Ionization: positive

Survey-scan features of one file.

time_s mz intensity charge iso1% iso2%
257 648.030 2.3e2 - - -
257 649.036 1.9e2 - - -
257 598.350 1.2e2 - - -
257 1784.310 8.8e1 - - -
258 1242.119 1.8e2 1 93 49
260 338.070 1.3e2 - - -
260 480.187 1.1e3 1 28 8
262 741.140 1.0e2 - - -
263 179.069 1.3e2 - - -
263 757.130 7.0e3 1 36 12
263 565.114 4.2e2 - - -
265 787.141 3.3e3 1 37 13
265 463.092 2.7e2 1 21 -
265 678.035 1.9e2 - - -
265 1302.125 1.1e2 - - -
266 626.133 4.7e3 1 39 10
266 679.041 1.8e2 1 32 -
268 480.187 1.0e3 1 32 -
268 468.200 1.4e2 - - -
270 482.202 4.7e2 - - -
270 771.148 1.0e2 - - -
271 801.160 7.9e1 - - -
271 683.089 1.4e3 1 33 9
271 653.085 1.9e2 1 36 -
272 596.120 1.2e2 1 28 -
272 715.082 8.2e1 - - -
272 279.157 1.4e2 - - -
273 433.082 1.0e3 - - -
274 757.147 9.9e1 - - -
276 787.139 1.0e2 - - -
279 339.053 2.4e2 - - -
279 669.108 1.0e2 - - -
279 503.154 8.3e2 1 33 -
279 311.113 2.8e2 - - -
279 341.119 2.3e2 - - -
279 538.185 1.5e2 - - -
279 543.142 8.0e1 - - -
280 757.132 4.1e2 1 41 -
280 323.111 1.6e2 - - -
280 468.206 9.7e1 1 27 -
280 593.107 7.8e1 - - -
281 147.044 1.9e2 - - -
283 463.090 9.7e2 1 27 -
284 449.078 4.4e2 1 22 -
285 339.055 9.8e1 - - -
285 655.134 8.4e1 1 35 -
286 321.046 1.7e2 - - -
287 801.161 7.7e1 - - -
290 147.044 7.9e1 - - -
291 801.147 8.6e3 1 37 12
291 745.140 1.1e2 - - -
292 742.142 3.5e3 1 32 9
292 493.098 8.4e2 1 28 -
292 331.061 8.3e2 1 24 -
292 1511.255 7.7e1 - - -
293 772.148 6.5e3 1 32 8
293 1541.276 1.2e2 1 78 -
293 770.134 8.8e1 - - -
293 825.059 1.4e2 1 41 -
293 824.059 1.0e2 - - -
294 793.133 7.7e1 - - -
294 385.106 1.3e2 - - -
295 655.136 5.9e2 - - -
295 347.060 1.7e2 - - -
295 509.093 9.1e1 - - -
296 158.961 9.5e1 - - -
297 515.119 3.4e2 1 29 -
299 182.186 7.5e1 - - -
300 671.136 1.1e2 - - -
301 438.076 1.0e2 - - -
302 639.140 2.3e3 1 33 10
302 209.150 7.7e1 - - -
303 655.134 1.0e2 1 36 -
304 609.133 2.1e2 - - -
305 347.060 8.9e1 - - -
306 577.111 5.6e2 1 26 8
307 625.125 5.4e2 1 31 -
307 741.140 1.5e3 1 41 14
307 317.014 1.5e2 1 20 -
307 351.052 7.8e1 - - -
308 595.121 9.0e1 - - -
309 801.150 2.2e2 1 45 19
310 771.147 1.1e3 1 38 13
311 639.142 9.1e1 - - -
313 433.088 8.6e1 - - -
314 353.066 4.7e2 - - -
316 859.116 1.0e3 1 41 15
318 494.091 2.2e3 - - -
318 985.171 2.2e3 - - -
318 331.067 1.4e2 - - -
318 1038.075 1.2e2 1 80 -
318 588.038 8.2e1 - - -
318 495.108 6.8e2 1 22 -
318 987.177 3.7e2 - - -
319 829.108 2.2e2 1 39 -
319 214.176 9.7e1 - - -
319 955.160 8.7e1 - - -
320 463.091 5.9e2 1 26 -
320 845.144 8.7e1 1 44 -
325 158.961 1.1e2 - - -
328 719.158 1.3e2 - - -
328 659.147 1.7e2 1 40 -
330 744.151 1.1e2 - - -
330 831.161 4.3e2 1 45 -
331 493.098 9.4e2 1 30 9
331 331.064 9.8e1 - - -
332 719.159 6.8e2 1 38 -
332 515.113 2.3e2 - - -
332 745.136 1.1e2 - - -
332 754.191 1.0e2 - - -
332 689.149 1.2e3 1 36 12
334 801.153 8.5e1 1 53 -
338 659.142 2.4e2 1 38 -
338 719.161 2.2e2 1 33 -
339 599.259 8.0e1 1 34 -
340 801.155 4.5e2 1 43 -
342 567.129 1.3e2 1 39 -
343 689.150 1.3e3 1 36 10
345 771.142 8.7e1 1 49 -
347 412.017 9.5e1 - - -
350 557.121 4.1e2 1 37 -
360 211.127 1.5e2 - - -
363 699.131 1.5e2 - - -
367 690.157 8.0e1 - - -
368 689.152 2.0e2 - - -
377 689.152 1.3e2 1 34 -
380 481.279 1.0e2 - - -
384 824.222 9.9e1 - - -
384 761.162 1.6e3 1 39 14
384 557.121 7.5e2 1 32 -
385 796.197 3.9e2 1 45 -
385 801.152 2.6e2 1 43 -
385 873.095 1.1e2 1 58 -
385 547.248 8.9e1 1 26 -
389 419.077 8.5e1 - - -
402 158.961 1.2e2 - - -
420 599.264 9.7e1 - - -
425 331.062 6.1e2 1 22 -
425 332.070 1.2e2 - - -
427 527.117 2.5e2 1 35 -
429 293.195 6.5e2 1 25 -
429 713.316 2.8e2 1 44 41
429 276.192 2.5e2 - - -
429 352.201 1.8e2 - - -
429 266.048 9.1e1 - - -
430 275.184 9.1e2 - - -
430 710.309 8.0e2 1 73 25
430 351.192 7.3e2 - - -
430 195.132 2.8e2 1 18 -
430 364.113 2.1e2 1 28 -
430 149.131 1.1e2 - - -
430 385.126 8.2e1 - - -
430 257.179 8.0e1 1 22 -
430 681.359 1.7e2 1 45 -
430 383.127 1.3e2 - - -
430 679.386 1.3e2 1 55 -
438 527.118 1.5e2 1 28 -
445 158.961 1.3e2 - - -
455 353.208 6.1e2 - - -
455 277.203 4.2e2 1 22 -
455 266.049 1.1e2 - - -
455 213.145 1.0e2 - - -
456 714.339 7.1e2 - - -
456 295.211 5.9e2 1 26 4
456 715.346 5.6e2 1 34 53
456 354.216 1.6e2 - - -
456 685.392 1.6e2 1 38 18
456 507.331 1.2e2 1 32 -
456 366.132 9.3e1 - - -
456 177.124 9.2e1 - - -
456 149.133 1.5e2 1 16 -
456 683.410 1.2e2 - - -
456 719.343 1.1e2 - - -
456 366.127 9.6e1 1 35 -
456 387.144 9.6e1 - - -
456 177.127 8.5e1 - - -
461 269.072 1.2e2 - - -
461 453.250 8.9e1 - - -
462 179.138 4.2e2 - - -
462 482.200 2.6e2 - - -
462 483.207 1.4e2 - - -
462 238.056 1.2e2 - - -
462 161.130 3.6e2 - - -
462 197.147 1.3e2 1 17 -
462 271.074 8.8e1 - - -
476 531.257 1.3e2 - - -
476 257.216 8.3e1 - - -
477 549.263 5.5e2 1 35 11
477 550.262 2.1e2 - - -
477 607.258 1.2e2 1 35 26
477 283.232 7.4e1 - - -
478 567.273 2.7e2 - - -
478 638.189 1.6e2 - - -
478 301.239 1.5e2 - - -
544 418.196 1.8e2 - - -
545 388.160 3.8e2 - - -
545 105.074 1.7e2 1 13 -
545 410.143 8.2e1 - - -
546 432.212 3.4e2 - - -
546 466.189 8.5e1 - - -
